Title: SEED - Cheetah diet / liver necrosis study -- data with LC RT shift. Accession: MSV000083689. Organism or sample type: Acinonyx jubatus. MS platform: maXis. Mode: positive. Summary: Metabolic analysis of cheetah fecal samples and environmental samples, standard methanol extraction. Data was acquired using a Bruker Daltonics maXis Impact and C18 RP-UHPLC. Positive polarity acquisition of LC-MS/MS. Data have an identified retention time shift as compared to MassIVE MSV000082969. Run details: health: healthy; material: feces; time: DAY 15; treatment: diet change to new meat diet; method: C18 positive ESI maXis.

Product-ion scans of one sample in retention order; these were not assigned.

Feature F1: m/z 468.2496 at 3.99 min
m/z	RA
285.1622	21.0
343.1666	17.6
344.1731	100.0
345.1771	22.3
346.1771	4.4
468.2473	7.6

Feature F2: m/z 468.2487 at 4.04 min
m/z	RA
150.0556	10.5
271.1428	8.5
281.1296	6.7
285.1602	31.0
343.1640	20.4
344.1734	100.0
345.1758	22.7
468.2473	6.6

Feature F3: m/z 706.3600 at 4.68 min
m/z	RA
458.2084	100.0
459.2133	27.2
460.2164	8.6
582.2784	5.5
644.0197	12.6
675.0279	4.8
706.3552	59.0

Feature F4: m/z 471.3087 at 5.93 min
m/z	RA
411.2203	4.7
413.2706	8.8
427.2116	6.4
433.2347	12.2
435.2494	14.3
445.2226	7.8
447.2400	12.1
463.2411	4.8
469.2855	10.0
471.3070	100.0

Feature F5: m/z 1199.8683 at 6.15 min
m/z	RA
413.2668	17.5
414.2701	5.2
415.2824	100.0
416.2859	25.6
433.2932	11.4
807.5742	16.9
808.5787	9.0

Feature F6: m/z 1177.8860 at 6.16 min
m/z	RA
339.2690	6.2
357.2795	100.0
358.2828	26.2
375.2898	16.3
376.2935	4.2
785.5927	10.3
786.5964	5.3

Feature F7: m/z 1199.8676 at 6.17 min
m/z	RA
413.2669	73.6
414.2698	21.3
415.2822	100.0
416.2858	24.9
433.2936	11.0
807.5755	14.6
808.5780	6.9

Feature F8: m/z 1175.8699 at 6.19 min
m/z	RA
339.2713	8.9
355.2669	12.5
356.2655	4.0
357.2787	100.0
358.2826	25.9
373.2731	15.5
375.2914	12.9
783.5740	4.7
785.5944	6.8

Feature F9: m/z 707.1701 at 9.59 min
m/z	RA
184.8890	2.6
266.9997	2.6
284.8168	2.1
299.0602	1.9
341.0165	2.0
346.7899	2.7
355.0670	3.9
357.0669	4.1
371.0972	2.4
707.1683	100.0

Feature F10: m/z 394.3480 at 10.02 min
m/z	RA
80.9479	5.5
134.0955	21.2
226.9534	3.9
323.2579	9.1
394.3487	100.0

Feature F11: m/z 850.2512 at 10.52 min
m/z	RA
223.0647	13.8
281.0515	13.8
285.0081	15.5
299.0624	25.4
355.0714	100.0
356.0674	28.7
357.0675	14.6
359.0292	30.1
371.1022	36.4
429.0906	25.7

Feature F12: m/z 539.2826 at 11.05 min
m/z	RA
80.9488	9.5
181.0837	8.7
235.1295	9.6
237.1066	8.8
251.1260	13.7
282.2797	18.9
295.1499	9.3
537.2628	15.0
537.3420	100.0
539.2848	9.1

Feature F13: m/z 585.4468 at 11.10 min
m/z	RA
123.0416	14.9
125.0226	9.0
209.0789	10.3
237.1082	12.1
251.1330	7.5
529.3810	10.9
582.3685	18.4
583.2855	7.6
583.3721	14.3
585.4475	100.0

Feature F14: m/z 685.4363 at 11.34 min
m/z	RA
685.4363	100.0

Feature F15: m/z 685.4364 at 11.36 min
m/z	RA
685.4356	100.0

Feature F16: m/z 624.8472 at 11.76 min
m/z	RA
123.0412	7.9
158.9633	7.7
216.9234	7.6
226.9491	12.4
237.1117	4.4
393.9781	4.2
477.9934	6.2
540.0098	13.5
622.0298	100.0
623.0295	26.4

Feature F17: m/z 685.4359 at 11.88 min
m/z	RA
123.0404	10.0
158.9643	9.8
216.9236	11.0
226.9502	4.3
237.1057	4.1
243.9433	10.5
311.1436	4.2
683.3511	4.3
683.4364	9.8
685.4362	100.0

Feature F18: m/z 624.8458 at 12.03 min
m/z	RA
90.9761	5.9
158.9644	7.1
216.9234	10.9
226.9494	11.0
475.9852	4.5
477.9928	5.5
540.0059	17.1
622.0278	100.0
623.0367	17.3

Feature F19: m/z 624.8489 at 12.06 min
m/z	RA
158.9636	9.3
216.9229	11.0
226.9521	10.0
477.9913	6.2
540.0069	10.0
622.0294	100.0
623.0330	15.4

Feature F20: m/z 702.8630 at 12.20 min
m/z	RA
90.9760	6.8
158.9629	26.5
226.9513	100.0
227.9555	5.7
362.9247	11.7
430.9102	4.5
